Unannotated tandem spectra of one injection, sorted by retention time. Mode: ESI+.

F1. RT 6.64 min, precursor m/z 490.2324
91.0560	6
105.0672	5
149.0412	4
157.1061	6
169.1701	24
170.1784	4
171.1199	5
186.0975	5
215.1573	8
226.1759	5
235.2139	9
243.0283	5
313.2787	5
316.2660	5
321.1338	5
329.2955	4
365.1570	9
374.2506	4
384.1524	4
399.3343	5
401.1705	4
402.1791	5
407.1767	5
412.2397	6
419.1737	8
427.9034	5
436.6886	4
490.2328	100

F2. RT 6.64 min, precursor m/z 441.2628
145.0997	6
169.1005	6
184.0452	6
186.0313	6
193.0772	6
204.1017	5
205.0801	7
228.1227	6
229.1610	6
265.1583	6
273.0857	7
283.1591	6
299.0947	7
300.1455	6
332.1612	8
345.1568	6
348.8830	6
361.2399	6
371.1628	15
397.2083	8
403.2455	6
424.0011	5
425.2930	6
438.2997	5
438.7559	9
439.1568	6
439.3404	5
441.2664	100

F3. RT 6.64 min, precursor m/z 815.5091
181.0865	6
182.0820	7
183.0636	8
200.1037	6
201.0536	7
227.1258	5
255.1716	6
267.1324	6
290.9858	6
302.1833	5
319.1288	5
381.2017	5
391.2106	5
439.1418	5
478.2035	8
478.2557	6
507.1273	6
524.2794	6
633.1968	7
657.0769	6
723.4140	5
747.4318	6
748.1502	6
753.0905	5
774.0939	7
808.2639	6
811.6285	6
815.5149	100

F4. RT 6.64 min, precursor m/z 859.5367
161.0991	7
169.1743	7
170.1711	7
187.1116	6
217.1005	7
226.9518	7
247.2038	7
274.1425	7
311.0036	7
362.2241	6
369.0401	7
414.7814	7
424.2019	7
435.2175	7
453.1743	7
471.1688	7
515.3220	7
548.1888	6
561.1965	7
614.2294	7
658.6849	7
694.4808	6
793.9890	6
803.0552	6
850.3419	6
856.9711	6
857.2974	7
859.5396	100

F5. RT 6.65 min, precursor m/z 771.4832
105.0336	4
131.9776	4
166.0705	3
174.0879	4
175.1109	4
181.1218	3
185.0835	4
197.1137	4
226.9578	3
236.1859	4
243.1183	4
248.9530	3
289.1350	3
291.2031	4
325.2270	3
326.2040	4
337.1686	4
432.1917	3
489.1463	4
548.2167	3
588.2678	3
611.4062	3
651.6801	4
767.4631	4
768.5331	4
769.4474	4
769.4938	5
771.4863	100

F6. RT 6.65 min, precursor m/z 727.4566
163.0629	7
195.0819	5
205.1237	5
250.1383	5
251.0047	7
255.1811	5
280.2029	6
290.0970	4
316.6590	6
319.1466	5
331.1872	6
360.2527	7
363.2969	5
371.1696	15
375.1907	5
389.2016	4
457.1828	6
461.2431	5
477.1204	5
494.2038	4
536.7898	5
560.2303	4
659.6558	5
661.9223	5
694.3130	4
711.4672	5
724.3889	5
727.4622	100

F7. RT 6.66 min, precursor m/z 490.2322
102.0684	1
119.0294	1
137.0445	1
145.0993	1
148.9390	1
160.9979	1
169.1055	1
169.1707	1
215.1602	2
227.0146	1
233.1216	1
235.2160	1
236.0847	1
282.2050	1
326.1713	1
327.9386	1
343.6679	1
365.1486	1
381.1895	1
401.1653	1
410.7333	1
419.1789	1
424.1834	1
465.8878	1
468.0640	1
481.0143	1
487.3173	1
490.2352	100

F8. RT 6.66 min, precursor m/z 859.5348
169.1754	5
184.0746	5
201.9971	7
253.0266	5
354.0167	6
371.1594	10
412.1786	6
432.2119	5
438.2992	5
449.2758	5
471.1954	7
506.2531	5
520.8029	6
552.7597	6
607.1766	6
610.2938	6
618.4683	5
787.3172	5
853.2975	5
856.5851	4
857.4928	4
857.5782	8
857.6519	5
859.5447	100

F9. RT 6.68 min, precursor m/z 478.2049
109.0278	3
163.1210	3
202.1218	6
234.0943	3
259.1544	3
287.1614	4
288.1596	3
290.1473	3
301.2218	3
318.1099	8
320.1211	4
325.1008	3
352.2549	3
371.2413	3
388.6515	3
399.2223	4
441.7603	3
443.6613	3
457.3438	3
460.1942	15
460.2873	3
461.1985	8
462.1917	5
462.2774	3
476.2276	3
476.3203	3
476.4014	4
478.2062	100

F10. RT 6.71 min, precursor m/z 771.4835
131.0803	1
158.9688	1
165.1303	1
183.0903	1
243.0869	1
246.0875	1
252.1935	1
267.1938	1
301.1666	1
317.2113	1
362.9322	1
381.1778	1
383.1621	1
407.2172	1
411.2537	1
418.2334	1
440.1970	1
536.1897	1
565.1537	1
622.5583	1
652.6194	1
663.2328	1
668.4199	1
735.6696	1
743.2304	1
767.5421	1
768.5236	2
771.4851	100

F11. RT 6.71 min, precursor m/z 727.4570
111.0405	1
113.0461	2
124.0406	1
193.9906	1
199.1023	2
210.1076	2
213.0492	1
240.9196	2
243.1303	1
244.1338	1
257.1461	1
261.1158	2
292.2425	1
298.1038	1
301.1731	2
358.2307	2
363.2015	2
421.2958	1
476.7154	2
553.0778	1
584.0266	1
604.4908	1
635.1807	1
635.2609	1
716.2894	1
724.3741	1
724.5107	2
727.4590	100

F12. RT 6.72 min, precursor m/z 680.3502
150.0974	4
216.9272	4
268.0906	5
341.2001	4
345.1933	4
361.1864	4
371.1563	6
377.1202	5
381.1807	11
383.9885	4
434.2334	4
468.1996	26
469.2072	15
480.2498	8
482.2198	5
507.3104	4
541.1415	4
563.2814	6
581.2789	11
583.3054	5
598.3240	4
607.8721	5
624.1932	5
640.2923	5
661.4496	6
662.4427	4
678.4869	11
680.3524	100

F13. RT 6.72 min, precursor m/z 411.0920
116.0624	5
157.0275	8
225.0545	6
233.2066	6
246.1562	6
248.0334	6
250.1317	6
253.1056	5
282.1481	5
283.1453	5
285.1415	5
292.1306	6
301.1375	6
303.2876	6
335.1246	6
337.2448	6
353.2792	5
367.2256	5
371.1620	9
372.1661	7
375.2262	6
376.2395	7
380.2458	5
385.2688	6
392.6995	6
394.2827	8
409.2743	7
411.0925	100

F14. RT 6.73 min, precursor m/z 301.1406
105.0658	3
107.0891	3
121.0703	3
131.0865	3
143.0780	3
144.0940	3
145.1022	3
149.0917	3
155.0779	3
157.1082	3
159.1266	3
161.1112	3
161.1339	6
169.1025	3
175.1489	4
199.1160	3
201.1855	3
213.0485	3
213.1274	3
219.1437	3
233.1575	3
256.2910	4
260.0132	3
267.2161	3
277.1518	3
283.7445	3
289.2186	3
301.1404	100

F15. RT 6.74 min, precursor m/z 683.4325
127.0352	1
170.0874	1
171.0726	1
177.0938	1
199.0935	1
215.0314	1
244.1302	1
321.1826	1
341.1112	1
352.2916	1
371.1571	3
373.1512	1
447.2731	1
468.2001	3
469.1944	2
531.6816	1
546.0546	1
563.2718	1
581.2792	2
597.3249	2
598.3228	1
608.3320	1
679.4964	1
679.9916	1
680.3488	16
680.8875	1
681.3530	10
683.4332	100

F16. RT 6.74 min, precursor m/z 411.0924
103.9813	4
107.0891	4
130.0589	3
144.0844	5
152.0556	5
153.1408	4
159.0890	4
208.8138	4
222.0129	4
237.0515	5
261.0766	5
262.0648	4
302.1430	5
308.0297	5
309.1835	4
337.2367	7
343.0070	3
368.7406	5
371.1792	9
372.1692	5
375.2182	4
375.7216	6
378.2236	3
386.1944	3
391.2329	4
393.1642	4
409.2626	5
411.0935	100

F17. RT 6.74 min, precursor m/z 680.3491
171.1143	5
183.1007	5
226.8102	5
228.1009	6
230.1646	5
243.1268	5
261.1045	5
317.2100	4
371.1570	6
408.0544	5
416.1390	5
419.1757	5
468.1964	52
469.1998	8
480.2405	5
525.2122	5
560.3037	5
563.2802	7
565.2897	4
581.2839	14
592.5893	4
597.3195	7
608.3322	4
636.3588	5
652.8469	5
678.4706	10
678.5473	6
680.3484	100

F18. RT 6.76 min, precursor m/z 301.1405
115.0607	4
119.0849	4
131.0857	7
135.0772	3
136.1224	3
147.1180	6
149.1377	4
157.1034	4
159.0838	4
159.1176	5
160.9014	4
172.1336	4
175.0154	3
176.1520	3
177.0857	4
185.0177	3
185.1314	3
195.1154	3
197.1324	6
203.1068	3
213.1266	3
231.1740	3
249.1803	3
259.2786	3
267.2093	7
289.1879	3
294.0925	3
301.1396	100

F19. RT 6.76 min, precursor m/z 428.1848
109.0961	8
118.0669	12
125.0998	8
145.0799	8
146.0789	8
158.0538	7
159.0933	14
160.0750	8
173.0919	8
175.0470	7
175.1207	9
184.0767	9
188.1031	8
213.0425	9
220.1336	7
222.1877	9
229.1299	8
230.0573	12
272.1413	8
274.1478	7
300.8929	9
359.2094	11
376.7288	9
382.2590	8
397.2432	9
410.1744	22
426.2234	8
428.1862	100

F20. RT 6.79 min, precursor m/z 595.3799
141.0496	2
155.0648	1
156.0757	2
171.0438	1
173.1430	1
182.0302	1
185.0799	2
199.0938	1
199.1158	2
226.1061	1
228.1487	2
244.1206	1
274.1873	1
279.2310	1
287.1504	1
304.2232	1
309.0467	1
406.1465	1
411.0709	1
419.7640	1
469.2484	1
470.2221	1
500.7404	1
509.2694	2
523.2794	1
537.2485	2
582.5972	1
595.3808	100

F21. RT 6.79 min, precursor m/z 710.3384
181.1264	3
191.1150	3
225.0934	2
261.1117	2
301.1829	2
335.2365	2
345.1590	2
351.0111	3
355.6801	2
387.1607	2
394.3408	3
456.0069	2
492.1816	2
496.2159	3
498.1890	2
528.2904	2
532.1814	3
554.8187	2
575.3084	2
576.2445	2
581.3056	2
593.2575	6
600.4977	3
611.2610	3
612.2690	3
639.3074	2
639.4032	4
710.3386	100

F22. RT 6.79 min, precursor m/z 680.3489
121.0658	10
123.0712	10
165.0914	9
199.0839	10
275.1109	10
275.1769	10
335.1731	15
342.2072	15
356.1707	16
357.1719	10
367.1826	12
369.2946	9
371.1526	12
380.1942	10
387.2704	10
398.0528	10
452.2237	10
468.1928	51
469.2020	25
481.2635	11
492.8265	10
559.3284	10
581.2736	15
592.7195	10
616.6362	12
659.0549	10
678.4698	40
680.3537	100

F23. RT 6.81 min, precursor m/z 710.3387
140.0351	2
198.0361	3
248.1017	2
275.1210	2
277.1617	3
287.1103	2
292.2388	2
303.1170	2
355.6679	2
371.1725	2
405.1526	2
421.0211	2
434.9750	2
453.2742	2
496.2065	2
498.1808	3
500.1907	2
529.2152	2
553.2918	2
611.2771	2
614.2813	2
632.2582	2
638.3076	2
639.4058	3
640.4158	2
684.3765	2
707.2079	2
710.3382	100

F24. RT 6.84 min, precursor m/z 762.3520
121.0705	3
165.1226	2
217.0621	2
221.0506	3
256.1768	3
288.1168	3
317.1794	2
321.1156	6
350.1997	2
355.6711	5
359.0222	2
359.2221	3
382.1848	3
393.1461	3
469.1410	3
482.2157	6
483.2142	6
578.2881	2
581.4129	2
677.8644	4
694.3655	100
695.3710	39
696.3714	14
716.3457	11
717.3525	5
717.7230	3
757.3447	2
758.4222	3

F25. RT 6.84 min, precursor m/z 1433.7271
220.9352	1
251.0926	2
502.2217	2
640.4484	1
668.1266	1
694.3680	100
694.5301	1
695.3718	31
696.3757	8
696.4743	2
697.3753	2
716.3474	15
717.3536	7
719.3775	2
759.3177	1
762.0515	1
762.3532	34
763.3594	22
764.3638	3
764.6415	2
765.3710	1
890.4902	1
1084.6947	2
1115.6289	2
1365.7244	2
1384.5319	1
1388.7725	3
1433.7332	4

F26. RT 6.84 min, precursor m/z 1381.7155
224.0882	2
365.1271	2
407.0828	2
496.2272	1
573.9981	2
593.2835	2
604.9069	1
612.3063	2
637.1937	2
694.3679	6
695.3746	3
704.8720	2
707.6352	1
710.1661	2
710.3415	100
710.4584	2
711.3426	52
711.9121	1
712.1012	1
712.1777	2
712.2644	1
712.3401	16
713.3400	5
714.3491	5
732.9836	2
1381.7313	1

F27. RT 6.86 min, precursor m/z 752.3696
175.0978	8
229.2033	8
232.0444	7
280.1297	11
290.1412	9
315.1032	19
319.1895	8
333.1135	8
341.2104	8
416.2503	9
431.2201	8
468.2973	8
496.2078	11
538.2512	12
540.2192	20
541.2247	11
553.2474	10
568.2341	13
621.7751	9
648.9954	8
652.3160	7
653.3091	20
654.3117	16
680.4142	7
694.3755	21
695.3873	15
750.5237	7
752.3730	100

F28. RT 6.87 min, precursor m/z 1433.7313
342.2089	3
379.1916	3
390.1997	3
393.2250	4
429.0324	4
582.5664	4
694.3677	100
695.3699	35
696.3820	7
698.3723	2
710.3658	3
716.3527	19
716.4169	5
717.3561	11
718.2204	3
718.3649	2
759.0999	3
762.3566	28
762.4706	4
762.5201	3
763.3593	13
764.3550	3
768.3486	2
1361.8462	3
1387.7325	2
1433.7219	5

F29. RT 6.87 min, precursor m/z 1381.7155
136.0836	2
141.9310	2
247.0850	2
258.1242	2
389.7635	2
497.1597	2
510.3688	2
515.2275	2
520.2406	2
621.3384	2
628.6827	3
659.8811	2
694.3774	5
695.3686	3
702.1970	2
710.2682	2
710.3417	100
710.5891	2
711.3436	41
712.3434	18
713.3445	7
713.8978	2
714.3638	3
731.3627	2
856.7676	2
1047.6294	2
1073.7124	2
1308.5405	2

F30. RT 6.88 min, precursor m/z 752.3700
191.0634	5
243.1243	6
257.1065	6
286.1104	8
333.1113	6
351.1913	6
389.2091	6
411.1369	6
419.1785	10
437.1708	6
480.2116	7
496.2037	6
510.3321	7
522.7715	6
540.2166	32
553.2513	6
563.3244	6
568.2263	13
635.2903	10
653.3674	6
679.7161	6
683.4468	5
692.3419	6
694.3668	10
695.3687	6
711.3392	6
749.5019	6
752.3718	100

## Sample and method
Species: Cyanobacteria
Instrument: maXis
Preparation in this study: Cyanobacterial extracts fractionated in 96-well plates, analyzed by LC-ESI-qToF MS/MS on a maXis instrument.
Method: LC-ESI-qToF MS/MS, maXis
Title: Cyanobacteria
MassIVE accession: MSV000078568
